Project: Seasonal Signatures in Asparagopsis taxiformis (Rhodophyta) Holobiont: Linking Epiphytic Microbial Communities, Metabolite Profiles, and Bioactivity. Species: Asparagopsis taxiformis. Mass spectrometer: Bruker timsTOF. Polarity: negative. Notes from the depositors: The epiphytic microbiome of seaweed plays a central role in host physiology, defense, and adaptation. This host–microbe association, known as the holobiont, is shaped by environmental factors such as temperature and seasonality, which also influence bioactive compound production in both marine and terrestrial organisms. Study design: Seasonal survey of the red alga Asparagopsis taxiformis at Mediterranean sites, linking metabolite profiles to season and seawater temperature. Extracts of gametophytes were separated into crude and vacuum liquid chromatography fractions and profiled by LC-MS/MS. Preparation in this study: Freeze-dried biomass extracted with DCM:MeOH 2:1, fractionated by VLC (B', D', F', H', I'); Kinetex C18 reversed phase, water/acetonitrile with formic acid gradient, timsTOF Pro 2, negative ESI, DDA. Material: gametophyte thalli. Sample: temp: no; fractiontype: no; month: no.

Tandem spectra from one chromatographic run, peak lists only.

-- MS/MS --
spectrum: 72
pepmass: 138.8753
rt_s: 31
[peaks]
(138.8758,100)

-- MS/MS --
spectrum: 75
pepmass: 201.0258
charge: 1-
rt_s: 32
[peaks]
(157.0351,100)
(113.0466,28)

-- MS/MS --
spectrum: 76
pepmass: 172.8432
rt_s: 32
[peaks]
(172.8430,100)
(128.8935,75)

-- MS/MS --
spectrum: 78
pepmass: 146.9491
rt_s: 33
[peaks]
(146.9494,100)
(118.9551,76)

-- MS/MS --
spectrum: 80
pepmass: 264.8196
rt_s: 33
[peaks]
(221.8314,1)
(220.8295,62)
(219.8349,1)
(218.8303,2)
(126.9051,100)

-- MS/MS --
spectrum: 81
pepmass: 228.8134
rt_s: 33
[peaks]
(228.8150,29)
(126.9053,100)
(124.9921,43)
(100.0114,7)

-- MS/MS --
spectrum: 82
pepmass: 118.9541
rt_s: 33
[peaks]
(100.9255,100)

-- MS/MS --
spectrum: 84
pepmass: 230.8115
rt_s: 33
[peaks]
(230.8104,43)
(152.0356,11)
(126.9044,100)

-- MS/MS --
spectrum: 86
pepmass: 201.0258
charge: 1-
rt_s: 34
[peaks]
(158.0362,22)
(157.0357,100)
(141.0042,12)
(113.0467,25)

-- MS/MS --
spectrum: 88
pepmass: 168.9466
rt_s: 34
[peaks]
(168.9483,100)
(109.9005,83)

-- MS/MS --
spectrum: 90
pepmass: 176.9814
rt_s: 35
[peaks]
(132.9920,100)

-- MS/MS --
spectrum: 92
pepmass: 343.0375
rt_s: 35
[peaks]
(202.0265,24)
(201.0257,100)
(200.8833,10)
(198.8867,8)
(192.9700,7)
(184.8233,11)
(182.8267,8)
(178.9759,8)
(158.8719,7)
(138.8762,13)
(126.9052,50)

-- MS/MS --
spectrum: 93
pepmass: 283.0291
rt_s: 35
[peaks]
(203.0298,3)
(202.0438,4)
(202.0247,10)
(201.0254,100)
(158.0361,8)
(157.0349,23)
(126.9047,20)

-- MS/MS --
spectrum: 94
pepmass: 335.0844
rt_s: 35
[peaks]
(253.0920,43)
(182.8257,31)
(179.0577,36)
(176.8297,28)
(126.9047,100)
(125.0249,50)
(124.0181,32)
(119.0343,63)

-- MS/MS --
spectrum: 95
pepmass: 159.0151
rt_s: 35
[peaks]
(115.0238,100)

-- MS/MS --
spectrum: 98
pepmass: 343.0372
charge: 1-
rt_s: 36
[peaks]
(210.9545,6)
(202.0268,16)
(201.0255,100)
(178.9780,8)
(138.8751,6)
(126.9057,38)

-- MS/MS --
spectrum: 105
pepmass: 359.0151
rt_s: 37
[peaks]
(239.0652,10)
(217.0036,100)
(201.0262,23)
(157.0374,14)
(134.9710,17)

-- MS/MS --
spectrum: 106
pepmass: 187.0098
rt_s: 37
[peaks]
(159.0149,29)
(143.0218,25)
(126.9055,100)
(110.6087,30)

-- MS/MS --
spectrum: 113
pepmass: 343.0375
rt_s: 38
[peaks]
(202.8221,6)
(202.0289,22)
(201.0254,100)
(157.0357,20)
(126.9053,38)

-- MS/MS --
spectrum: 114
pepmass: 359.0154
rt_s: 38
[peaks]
(244.0467,13)
(217.0023,100)
(201.0273,67)
(174.9926,38)
(170.8448,13)

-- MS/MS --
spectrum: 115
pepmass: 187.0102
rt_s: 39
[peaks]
(159.0151,100)

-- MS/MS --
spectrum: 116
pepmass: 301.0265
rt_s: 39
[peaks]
(223.0468,12)
(199.0481,14)
(174.8403,14)
(159.0145,54)
(126.9052,100)
(115.0263,21)

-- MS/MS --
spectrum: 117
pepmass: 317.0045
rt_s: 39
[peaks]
(217.0030,97)
(160.0178,64)
(126.9046,100)

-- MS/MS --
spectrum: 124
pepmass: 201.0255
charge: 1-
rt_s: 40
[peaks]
(158.0369,19)
(157.0359,100)
(114.0471,31)
(113.0461,43)

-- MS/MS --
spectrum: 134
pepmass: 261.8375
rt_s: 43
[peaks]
(218.8336,15)
(126.9050,100)

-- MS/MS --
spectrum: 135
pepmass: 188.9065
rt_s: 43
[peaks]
(126.9051,100)

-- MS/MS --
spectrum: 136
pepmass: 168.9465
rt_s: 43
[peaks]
(168.9454,100)

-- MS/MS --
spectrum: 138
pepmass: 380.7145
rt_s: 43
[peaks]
(380.7154,11)
(126.9046,100)

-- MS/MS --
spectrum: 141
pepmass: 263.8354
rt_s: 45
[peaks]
(126.9049,100)

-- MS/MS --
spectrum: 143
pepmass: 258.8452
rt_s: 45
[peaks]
(171.9350,100)
